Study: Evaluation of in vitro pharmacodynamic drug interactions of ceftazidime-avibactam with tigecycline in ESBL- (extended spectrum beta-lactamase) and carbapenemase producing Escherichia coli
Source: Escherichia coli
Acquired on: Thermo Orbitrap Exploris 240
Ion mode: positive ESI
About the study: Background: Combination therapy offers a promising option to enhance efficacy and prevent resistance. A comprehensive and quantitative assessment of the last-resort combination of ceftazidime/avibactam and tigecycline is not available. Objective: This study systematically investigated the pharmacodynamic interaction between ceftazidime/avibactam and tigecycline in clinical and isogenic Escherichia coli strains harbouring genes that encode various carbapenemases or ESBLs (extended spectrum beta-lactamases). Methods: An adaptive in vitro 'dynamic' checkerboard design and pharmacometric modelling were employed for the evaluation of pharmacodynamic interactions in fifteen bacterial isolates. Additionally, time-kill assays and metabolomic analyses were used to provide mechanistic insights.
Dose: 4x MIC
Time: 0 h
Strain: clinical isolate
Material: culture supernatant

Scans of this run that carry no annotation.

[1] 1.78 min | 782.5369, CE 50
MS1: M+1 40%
# Strong (above 30% of base peak)
211.144 183.149 86.096
# Medium (5-30%)
654.881 441.310 231.172 229.156 181.069

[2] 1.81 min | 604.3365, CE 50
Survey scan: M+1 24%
# Strong (above 30% of base peak)
86.096
# Medium (5-30%)
294.242 185.184 120.081

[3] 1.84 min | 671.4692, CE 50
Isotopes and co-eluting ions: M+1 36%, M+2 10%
# Strong (above 30% of base peak)
629.286 197.129 184.028 139.172 86.096 72.080

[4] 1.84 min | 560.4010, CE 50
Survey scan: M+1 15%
# Strong (above 30% of base peak)
228.454 228.406 228.392
# Medium (5-30%)
212.020 80.508 74.553

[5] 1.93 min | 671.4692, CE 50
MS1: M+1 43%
# Strong (above 30% of base peak)
288.074 254.034 183.152 169.134 86.096

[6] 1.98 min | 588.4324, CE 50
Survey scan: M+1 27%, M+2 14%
# Strong (above 30% of base peak)
394.732 254.887 234.239 70.065

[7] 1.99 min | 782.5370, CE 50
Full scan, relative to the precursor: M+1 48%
# Strong (above 30% of base peak)
229.155 211.144 183.149 86.096
# Medium (5-30%)
270.220 255.793

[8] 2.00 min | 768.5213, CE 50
# Strong (above 30% of base peak)
715.496 692.910 229.156 226.996 86.096

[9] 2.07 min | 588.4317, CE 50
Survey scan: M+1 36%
# Strong (above 30% of base peak)
374.855 92.900 86.097 70.065

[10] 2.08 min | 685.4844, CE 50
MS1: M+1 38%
# Strong (above 30% of base peak)
211.144 183.149 86.096
# Medium (5-30%)
342.240 263.311 245.187 229.934

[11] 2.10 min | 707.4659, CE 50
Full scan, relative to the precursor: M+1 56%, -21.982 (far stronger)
# Strong (above 30% of base peak)
366.238 364.221 251.137
# Medium (5-30%)
564.130 86.096

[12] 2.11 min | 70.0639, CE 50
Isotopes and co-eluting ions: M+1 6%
# Strong (above 30% of base peak)
70.065
# Weak (below 5%)
68.049 43.054

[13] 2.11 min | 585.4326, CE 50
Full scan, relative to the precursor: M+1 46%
# Strong (above 30% of base peak)
228.415
# Medium (5-30%)
228.466 228.368 148.492 86.096

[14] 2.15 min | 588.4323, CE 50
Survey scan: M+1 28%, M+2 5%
# Strong (above 30% of base peak)
174.108 153.066 86.096 70.065 66.904

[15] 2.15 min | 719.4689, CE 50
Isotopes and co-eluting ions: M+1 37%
# Strong (above 30% of base peak)
228.418
# Medium (5-30%)
235.226 161.504 120.081 86.097

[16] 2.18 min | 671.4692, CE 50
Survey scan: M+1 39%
# Strong (above 30% of base peak)
448.119 197.130 183.151 181.861 169.134 86.096

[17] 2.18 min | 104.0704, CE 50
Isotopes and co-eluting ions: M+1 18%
# Strong (above 30% of base peak)
61.010 56.049
# Medium (5-30%)
82.241 77.365 73.761 73.632 64.817 58.065 46.269 41.165

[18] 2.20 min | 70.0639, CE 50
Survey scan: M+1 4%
# Strong (above 30% of base peak)
70.065
# Weak (below 5%)
68.049 43.054

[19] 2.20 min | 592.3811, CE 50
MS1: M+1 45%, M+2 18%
# Strong (above 30% of base peak)
228.418
# Medium (5-30%)
554.243 86.566 82.167

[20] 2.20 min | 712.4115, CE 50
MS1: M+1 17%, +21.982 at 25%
# Strong (above 30% of base peak)
469.958 248.033 183.150 181.786 127.930 86.096

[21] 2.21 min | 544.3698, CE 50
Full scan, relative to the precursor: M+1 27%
# Strong (above 30% of base peak)
171.051 125.151 86.096 70.065

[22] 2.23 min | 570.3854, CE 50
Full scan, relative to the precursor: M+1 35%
# Strong (above 30% of base peak)
228.408
# Medium (5-30%)
228.439 133.118 86.097 80.859 70.065

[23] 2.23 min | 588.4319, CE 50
# Strong (above 30% of base peak)
336.184 206.125 119.977 86.097

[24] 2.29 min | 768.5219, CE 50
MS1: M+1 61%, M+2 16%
# Strong (above 30% of base peak)
215.139 211.144 183.149 86.096
# Medium (5-30%)
477.468 242.258

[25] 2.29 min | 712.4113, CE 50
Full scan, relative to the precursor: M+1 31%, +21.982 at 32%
# Strong (above 30% of base peak)
464.137 413.860 183.150 162.891 90.043 86.096

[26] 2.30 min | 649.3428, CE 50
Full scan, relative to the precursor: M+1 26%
# Strong (above 30% of base peak)
228.417 120.080
# Medium (5-30%)
249.506 206.544 152.312 122.199 103.054 86.096
# Weak (below 5%)
82.789

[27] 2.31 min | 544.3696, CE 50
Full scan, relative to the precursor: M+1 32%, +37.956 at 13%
# Strong (above 30% of base peak)
256.911 94.958 72.081 70.065
# Medium (5-30%)
269.145

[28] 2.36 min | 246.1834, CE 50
# Strong (above 30% of base peak)
87.100 86.096
# Weak (below 5%)
69.070

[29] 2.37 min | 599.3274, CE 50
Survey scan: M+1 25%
# Strong (above 30% of base peak)
70.065
# Medium (5-30%)
455.921 430.341 323.089 317.864 291.762 110.127

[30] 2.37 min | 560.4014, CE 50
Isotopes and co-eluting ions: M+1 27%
# Strong (above 30% of base peak)
228.433 228.387
# Medium (5-30%)
442.843 228.203 201.619 186.440 108.758 80.267

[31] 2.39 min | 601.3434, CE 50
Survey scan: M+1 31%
# Strong (above 30% of base peak)
86.096 72.081
# Medium (5-30%)
221.779 70.065

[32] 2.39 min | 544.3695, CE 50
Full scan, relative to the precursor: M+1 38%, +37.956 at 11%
# Strong (above 30% of base peak)
317.857 113.119 86.097 70.065
# Medium (5-30%)
329.303 89.104

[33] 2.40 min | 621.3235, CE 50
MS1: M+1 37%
# Strong (above 30% of base peak)
598.233 507.064 337.843 138.160 110.070

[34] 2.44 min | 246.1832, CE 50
# Strong (above 30% of base peak)
87.100 86.096

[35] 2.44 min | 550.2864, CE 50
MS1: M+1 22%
# Strong (above 30% of base peak)
228.436 228.404
# Medium (5-30%)
212.559 211.112 177.075 117.834 86.096

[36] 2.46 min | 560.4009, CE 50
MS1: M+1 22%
# Strong (above 30% of base peak)
228.435 228.404 86.096 70.065
# Medium (5-30%)
74.807

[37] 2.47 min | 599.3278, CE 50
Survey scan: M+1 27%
# Strong (above 30% of base peak)
381.309 201.068 166.881 86.098 70.065

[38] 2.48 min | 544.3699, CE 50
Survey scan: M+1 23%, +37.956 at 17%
# Strong (above 30% of base peak)
500.603 203.786 172.074 86.096 70.065

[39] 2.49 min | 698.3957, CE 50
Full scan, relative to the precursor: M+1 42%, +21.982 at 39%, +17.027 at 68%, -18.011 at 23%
# Strong (above 30% of base peak)
415.211 350.939 350.775 309.350 263.813 183.150 169.134

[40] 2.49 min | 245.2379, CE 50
# Strong (above 30% of base peak)
86.096

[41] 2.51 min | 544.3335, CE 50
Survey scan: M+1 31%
# Strong (above 30% of base peak)
228.456 228.407 86.096 70.065
# Medium (5-30%)
304.903 80.779

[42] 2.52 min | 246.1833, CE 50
# Strong (above 30% of base peak)
87.100 86.096
# Weak (below 5%)
70.073 69.070

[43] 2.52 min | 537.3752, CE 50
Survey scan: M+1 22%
# Strong (above 30% of base peak)
451.319 282.281 253.086 200.830 99.092 70.065 70.050
# Medium (5-30%)
265.065

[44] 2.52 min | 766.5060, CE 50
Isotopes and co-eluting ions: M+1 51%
# Strong (above 30% of base peak)
228.408
# Medium (5-30%)
370.616 257.790 240.550 228.439 171.162

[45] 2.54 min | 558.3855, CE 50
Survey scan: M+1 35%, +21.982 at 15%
# Strong (above 30% of base peak)
228.417 70.065
# Medium (5-30%)
263.140 92.579 89.624 86.096 80.143 60.845

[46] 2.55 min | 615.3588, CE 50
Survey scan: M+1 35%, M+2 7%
# Strong (above 30% of base peak)
228.410 86.096
# Medium (5-30%)
240.521 228.441 184.056 174.240 109.572 72.081

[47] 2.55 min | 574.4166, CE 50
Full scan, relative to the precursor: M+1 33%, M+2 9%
# Strong (above 30% of base peak)
523.912 499.594 203.132 189.068 148.821 146.978 86.096 72.081 70.065

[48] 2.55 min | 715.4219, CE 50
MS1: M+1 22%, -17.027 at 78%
# Strong (above 30% of base peak)
86.096
# Medium (5-30%)
245.187 228.494 228.437 228.389 94.828 84.045
# Weak (below 5%)
228.346 82.504

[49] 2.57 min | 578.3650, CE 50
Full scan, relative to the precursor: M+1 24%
# Strong (above 30% of base peak)
228.410 116.388 90.266
# Medium (5-30%)
191.049 104.704 67.332

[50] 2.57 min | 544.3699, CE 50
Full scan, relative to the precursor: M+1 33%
# Strong (above 30% of base peak)
377.441 307.790 229.155 121.899 94.901 86.096 74.949 70.065

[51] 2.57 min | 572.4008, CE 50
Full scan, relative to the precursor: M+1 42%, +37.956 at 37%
# Strong (above 30% of base peak)
432.780 287.209 260.065 231.907 86.097 74.016 70.065

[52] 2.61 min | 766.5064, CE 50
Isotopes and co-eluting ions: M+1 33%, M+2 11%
# Strong (above 30% of base peak)
755.156 594.771 356.755 211.146 119.108

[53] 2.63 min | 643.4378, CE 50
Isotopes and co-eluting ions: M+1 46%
# Strong (above 30% of base peak)
228.427 70.065
# Medium (5-30%)
461.618 169.492 167.287 87.784 74.927

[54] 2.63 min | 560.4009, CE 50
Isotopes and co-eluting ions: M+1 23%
# Strong (above 30% of base peak)
228.430 228.398 70.065
# Medium (5-30%)
117.684 110.141 77.140 64.543 64.138

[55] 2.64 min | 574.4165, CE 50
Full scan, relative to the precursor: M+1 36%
# Strong (above 30% of base peak)
228.426
# Medium (5-30%)
325.934 228.395 86.096 76.093

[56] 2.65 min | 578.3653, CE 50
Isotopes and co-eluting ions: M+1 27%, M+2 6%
# Strong (above 30% of base peak)
228.408
# Medium (5-30%)
517.900 463.607 228.440 186.872 65.871

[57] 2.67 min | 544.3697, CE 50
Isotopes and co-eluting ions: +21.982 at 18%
# Strong (above 30% of base peak)
86.096 70.065
# Medium (5-30%)
259.872 162.160

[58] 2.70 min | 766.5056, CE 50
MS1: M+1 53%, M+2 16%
# Strong (above 30% of base peak)
496.991 278.048 238.301 235.752

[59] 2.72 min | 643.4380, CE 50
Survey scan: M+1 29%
# Strong (above 30% of base peak)
228.428 228.396 70.065
# Medium (5-30%)
169.134 86.607 69.440 68.504

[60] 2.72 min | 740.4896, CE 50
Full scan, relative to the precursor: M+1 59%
# Strong (above 30% of base peak)
623.748 197.130 169.133 146.077
